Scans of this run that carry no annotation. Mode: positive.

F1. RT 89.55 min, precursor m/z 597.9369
#质荷比  相对强度 %
270.2710  10
310.1468  10
369.2797  12
426.2772  11
451.2183  12
462.2331  14
469.3228  12
493.2948  13
497.5865  13
512.4222  14
524.3169  15
526.3524  14
537.1647  21
538.4413  37
539.4808  31
540.4006  19
576.1310  25
579.4366  14
580.7137  100
581.6371  54
588.8125  11
589.4457  16

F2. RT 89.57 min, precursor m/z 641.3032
#质荷比  相对强度 %
255.1637  4
267.2331  98
283.2771  9
284.3237  5
340.0873  24
524.7463  5
555.9246  6
581.5653  8
582.3564  7
603.6335  6
623.4269  30
624.2628  100

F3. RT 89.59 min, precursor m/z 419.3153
#质荷比  相对强度 %
85.1088  36
123.1464  7
127.1317  100
149.1322  44
261.0696  24
275.1840  90
279.1954  6
289.2585  20
293.2090  27
355.9869  6
359.0018  5
360.8267  22
363.2613  5
384.3210  6
401.2897  34
402.3242  16
403.2396  4

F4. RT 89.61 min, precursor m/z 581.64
#质荷比  相对强度 %
296.3516  11
300.3379  7
301.2472  7
303.2425  7
352.4373  10
525.2920  15
562.6768  84
563.6655  100
564.6321  26

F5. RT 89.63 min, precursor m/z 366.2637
#质荷比  相对强度 %
111.1428  8
118.8808  11
190.9178  10
194.0308  9
197.0597  100
253.2483  9
313.2489  9
321.2980  13
333.9277  9
350.1007  8
360.8846  8

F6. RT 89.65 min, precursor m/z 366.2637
#质荷比  相对强度 %
97.9453  10
121.0713  9
147.1305  5
167.1593  5
205.1705  8
215.1785  6
235.1231  7
247.8468  9
260.0598  10
267.1571  5
279.8438  7
294.9769  5
306.2358  12
307.3450  14
308.8771  47
310.3271  20
320.2530  20
321.9430  39
324.2971  31
339.8583  5
348.2369  100
349.3188  58

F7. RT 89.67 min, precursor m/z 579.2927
#质荷比  相对强度 %
301.0898  100
562.6284  8

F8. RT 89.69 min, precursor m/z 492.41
#质荷比  相对强度 %
179.9805  16
224.0561  19
270.3270  24
289.2873  17
352.3054  23
355.8327  24
357.1718  19
376.6559  11
381.3071  14
393.0525  33
395.4485  14
407.4150  19
432.4314  26
434.5147  16
435.3103  11
436.3365  17
447.2799  93
448.2585  14
456.2627  18
474.3199  100
475.4275  69
483.8413  14

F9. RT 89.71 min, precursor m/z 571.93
#质荷比  相对强度 %
350.4068  15
372.3118  8
383.2867  5
388.2643  5
396.2887  6
411.4518  5
427.1924  8
431.1969  30
432.1404  12
439.3233  7
441.4584  8
487.2811  12
488.1350  5
511.3051  10
512.5749  7
514.2461  9
527.2951  10
553.6595  19
554.7455  53
555.5832  22
563.1503  100
564.0532  24

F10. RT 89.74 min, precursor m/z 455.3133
#质荷比  相对强度 %
155.1697  2
171.1343  5
211.2080  3
213.1925  3
227.2262  3
251.2894  5
301.6910  3
315.2475  6
319.1000  5
329.3030  5
342.1561  2
371.1571  8
373.2507  2
397.3238  10
419.4339  4
420.4980  3
436.8662  5
437.6569  16
438.5063  12
446.4299  4
447.3930  7
455.3151  100

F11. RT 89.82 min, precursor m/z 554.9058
#质荷比  相对强度 %
469.5112  7
470.4625  9
536.6953  16
537.9028  100

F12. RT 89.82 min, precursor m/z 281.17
#质荷比  相对强度 %
104.9922  19
124.0535  11
149.0234  68
150.0269  100
151.0284  85
156.9212  12
194.8279  12
212.2307  11
212.8706  12
243.7219  15
264.2401  28
268.1318  11
281.1665  16

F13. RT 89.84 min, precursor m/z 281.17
#质荷比  相对强度 %
149.1038  12
150.1115  14
151.0451  11
205.0368  23
206.1733  58
207.0860  100
245.2687  5
263.2353  16

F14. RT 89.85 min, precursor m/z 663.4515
#质荷比  相对强度 %
439.2032  13
495.2658  100
551.3287  72
607.3911  23

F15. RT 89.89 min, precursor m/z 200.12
#质荷比  相对强度 %
101.1067  10
112.1451  11
113.9846  10
115.1188  33
137.1296  12
140.1686  54
153.1585  14
157.8398  14
159.0018  29
165.0567  18
177.9907  6
183.0561  100

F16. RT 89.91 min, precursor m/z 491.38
#质荷比  相对强度 %
120.9640  13
199.1839  13
205.2275  12
207.1731  15
221.1245  17
265.9727  10
270.1590  32
271.0125  11
283.2032  18
291.2803  14
367.4233  11
379.2176  16
406.0511  10
408.4776  9
432.1222  11
433.3925  40
435.3332  44
473.3593  100
474.4818  59
475.5480  14
482.9787  38
483.5837  12

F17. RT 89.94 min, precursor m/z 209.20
#质荷比  相对强度 %
139.1430  9
149.0419  100
167.0019  48
191.0517  80

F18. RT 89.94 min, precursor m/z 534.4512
#质荷比  相对强度 %
106.0415  5
106.1147  6
158.8194  4
165.0880  5
189.9698  5
249.9785  5
259.7526  4
288.9087  18
296.3322  9
300.9094  11
304.9009  6
320.9216  7
347.9199  10
372.8423  7
415.8597  44
431.8500  6
433.8674  7
474.8728  100
475.8773  26
492.8797  13
514.7567  5
522.6458  5

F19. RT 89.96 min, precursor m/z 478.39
#质荷比  相对强度 %
102.1274  4
167.9937  6
304.9044  17
322.9149  23
360.8392  27
418.8561  5
419.8530  100

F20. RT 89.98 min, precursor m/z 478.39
#质荷比  相对强度 %
102.1311  12
108.0866  7
168.8705  14
231.2036  10
277.2584  7
293.3109  14
297.2605  9
335.1143  12
342.1194  11
391.6512  9
418.4278  48
419.7964  45
421.2068  16
433.3124  13
435.1683  11
442.3022  8
443.3405  15
446.2693  30
447.4772  7
460.3061  100
461.3148  66
462.2193  16

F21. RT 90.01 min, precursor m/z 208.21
#质荷比  相对强度 %
206.1906  1
208.2063  100

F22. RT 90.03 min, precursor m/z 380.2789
#质荷比  相对强度 %
108.0652  20
111.0787  5
165.1844  6
194.1125  18
235.2724  11
237.1270  13
244.0188  15
244.9561  15
246.2868  4
250.0715  5
268.2109  20
281.2805  16
293.3425  5
302.1428  5
307.0224  24
308.3791  5
320.1248  17
322.1902  25
335.9598  5
353.0280  6
362.2475  100
363.3460  73

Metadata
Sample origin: Homo sapiens
Instrument: LTQ Orbitrap Velos
Treatment: mock infection
Material: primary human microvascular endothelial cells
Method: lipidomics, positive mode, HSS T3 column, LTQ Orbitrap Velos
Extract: MPLEx chloroform phase (lipids)
Time: 36 h
Project: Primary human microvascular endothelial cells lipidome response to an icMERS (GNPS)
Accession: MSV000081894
